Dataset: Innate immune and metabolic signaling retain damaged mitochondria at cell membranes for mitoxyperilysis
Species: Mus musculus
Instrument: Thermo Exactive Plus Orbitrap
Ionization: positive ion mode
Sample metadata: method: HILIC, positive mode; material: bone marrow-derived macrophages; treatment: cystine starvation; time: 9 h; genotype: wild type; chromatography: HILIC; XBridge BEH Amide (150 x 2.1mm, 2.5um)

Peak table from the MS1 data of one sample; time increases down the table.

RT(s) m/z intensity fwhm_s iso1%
591 182.081 5.4e5 12 -
591 103.955 4.3e5 55 -
591 392.184 3.9e5 12 -
591 808.581 3.6e5 14 45
591 400.189 3.5e5 12 -
591 194.154 3.2e5 65 -
594 786.597 2.6e6 10 48
594 138.091 2.1e6 115 9
594 240.206 9.0e5 41 15
594 782.565 5.4e5 14 57
594 125.071 4.8e5 17 -
594 784.582 4.5e5 12 -
594 768.550 3.0e5 12 -
594 259.282 2.7e5 34 -
594 728.556 2.7e5 10 -
594 188.147 2.6e5 74 -
594 744.588 2.5e5 10 -
596 758.566 1.9e6 10 43
596 245.149 1.1e6 12 -
596 144.065 9.0e5 12 -
596 199.180 7.9e5 46 -
596 746.603 7.0e5 12 46
596 192.069 6.5e5 12 -
596 143.154 4.7e5 160 -
596 293.190 4.3e5 14 23
596 718.572 4.3e5 10 37
596 730.536 4.2e5 10 -
596 383.162 3.8e5 29 -
596 493.292 3.3e5 10 -
596 290.207 3.2e5 12 -
596 585.373 2.9e5 19 -
596 267.131 2.6e5 10 -
596 253.238 2.4e5 294 -
598 272.131 1.2e6 46 -
598 702.540 6.8e5 14 39
598 746.568 5.4e5 22 43
598 182.190 4.3e5 27 -
598 754.532 3.0e5 10 -
598 265.079 2.4e5 39 -
601 734.568 9.9e5 15 45
601 378.147 6.9e5 12 -
601 704.519 6.1e5 10 44
601 744.551 5.2e5 14 39
601 720.552 3.0e5 10 47
601 423.205 2.8e5 10 -
603 61.040 3.0e6 34 -
603 706.535 2.3e6 10 40
603 718.536 5.6e5 15 33
603 205.097 3.3e5 12 -
603 464.282 2.5e5 12 -
606 678.504 6.0e5 7 -
606 554.286 4.3e5 10 -
606 291.115 3.8e5 12 -
606 556.302 3.4e5 10 -
606 138.906 3.1e5 39 -
608 530.287 1.3e6 10 30
608 198.862 2.6e5 31 -
611 230.247 2.7e6 31 14
611 150.058 2.6e6 19 -
611 368.166 1.4e6 17 13
611 82.945 1.3e6 34 -
611 381.161 9.8e5 17 -
611 508.302 7.3e5 10 -
611 343.004 3.9e5 31 -
611 217.154 3.2e5 64 -
611 254.823 3.0e5 22 -
611 196.865 2.9e5 26 -
611 811.666 2.5e5 17 58
613 155.154 1.9e6 31 10
613 426.168 1.7e6 12 21
613 471.226 9.9e5 12 19
613 134.060 8.9e5 48 -
613 785.650 6.8e5 14 51
613 271.262 5.3e5 69 18
613 345.090 5.2e5 19 -
613 253.118 4.6e5 14 -
613 484.221 4.0e5 14 -
613 396.197 3.9e5 17 -
613 120.081 3.8e5 19 -
613 133.032 3.2e5 22 -
613 256.820 3.2e5 26 -
613 281.785 2.9e5 24 -
613 448.150 2.6e5 12 -
615 309.126 1.4e6 38 16
615 184.073 1.1e6 10 -
615 729.588 4.5e5 12 -
615 759.634 3.1e5 14 -
615 482.287 3.1e5 10 -
615 282.185 2.5e5 19 -
615 338.621 2.5e5 38 -
618 717.588 1.2e6 14 39
618 485.357 3.8e5 26 23
618 753.584 2.2e5 12 -
620 242.042 3.1e5 80 -
620 352.230 3.1e5 19 -
620 785.508 3.0e5 19 -
620 351.979 2.9e5 21 69
623 428.372 2.6e6 12 25
623 125.000 1.1e6 14 -
623 783.512 9.4e5 14 -
623 761.624 6.9e5 10 41
623 726.056 5.6e5 10 -
623 479.323 5.4e5 12 23
623 463.328 4.2e5 12 -
623 102.091 3.1e5 24 -
623 481.339 3.1e5 12 -
623 723.539 2.9e5 10 -
623 91.622 2.2e5 33 -
625 415.210 9.0e5 9 -
625 414.357 5.5e5 9 -
625 711.538 3.5e5 9 47
625 120.102 3.4e5 19 -
625 376.189 2.4e5 17 -
627 226.191 2.4e6 50 13
627 267.144 9.3e5 38 13
627 697.522 6.6e5 9 -
627 432.309 2.4e5 12 -
627 414.299 2.3e5 9 -
630 263.105 5.2e5 12 -
630 661.526 2.5e5 9 -
632 240.045 1.0e6 64 9
632 374.227 5.0e5 9 -
632 256.820 2.7e5 17 -
634 398.325 9.5e5 9 -
634 345.001 3.3e5 21 -
634 216.195 2.7e5 31 -
634 192.138 2.6e5 50 -
634 113.034 2.2e5 33 -
637 836.539 1.5e6 14 -
637 508.375 1.2e6 12 33
637 408.212 8.5e5 12 19
637 386.325 6.9e5 9 -
637 451.218 3.8e5 14 -
637 858.521 3.3e5 9 -
637 453.270 3.1e5 12 -
637 834.522 2.8e5 54 -
637 164.139 2.4e5 33 -
637 190.053 2.4e5 31 -
639 838.555 5.2e5 14 51
639 717.551 3.0e5 9 -
639 130.122 2.2e5 23 -
642 706.592 1.1e6 9 -
642 506.360 8.6e5 7 -
642 568.338 8.4e5 7 32
642 494.359 6.5e5 17 29
642 811.665 5.7e5 14 59
642 326.377 5.6e5 9 -
642 419.774 4.4e5 16 -
642 611.537 3.7e5 12 -
642 194.081 3.2e5 19 -
642 192.051 3.0e5 42 -
644 372.310 2.6e6 9 -
644 544.339 2.0e6 7 30
644 787.665 1.9e6 25 47
644 785.649 1.7e6 12 46
644 137.046 1.0e6 43 -
644 360.361 9.1e5 12 27
644 759.633 8.3e5 23 49
644 799.665 6.3e5 12 46
644 251.077 5.3e5 43 -
644 298.346 5.1e5 12 -
644 651.532 4.3e5 9 -
644 653.548 3.5e5 14 60
644 166.086 2.2e5 16 -
646 332.330 3.1e6 21 18
646 887.561 2.8e6 14 50
646 270.315 1.6e6 31 22
646 717.587 1.6e6 14 42
646 885.543 8.9e5 21 65
646 552.402 8.6e5 9 -
646 280.185 8.2e5 16 50
646 566.453 4.9e5 7 -
646 368.351 4.5e5 21 -
646 488.310 4.1e5 9 -
646 729.588 3.7e5 12 -
646 259.205 3.2e5 171 -
646 719.567 2.3e5 9 -
646 295.128 2.2e5 14 -
649 342.335 9.4e5 19 28
649 426.357 7.2e5 9 -
649 187.126 6.8e5 403 -
649 463.328 3.0e5 11 -
649 344.214 2.6e5 160 -
651 701.556 2.0e6 12 34
651 304.299 1.8e6 21 21
651 550.386 1.4e6 9 -
651 599.502 1.2e6 11 43
651 125.000 1.2e6 16 -
651 725.554 1.1e6 14 56
651 242.185 8.7e5 18 21
651 452.312 7.7e5 14 -
651 761.623 4.7e5 11 -
651 251.732 3.7e5 12 -
651 242.242 3.6e5 11 -
651 231.174 2.7e5 49 -
651 418.142 2.3e5 14 -
653 351.349 2.5e6 28 21
653 629.548 2.0e6 18 55
653 538.386 1.4e6 9 -
653 568.338 1.1e6 7 -
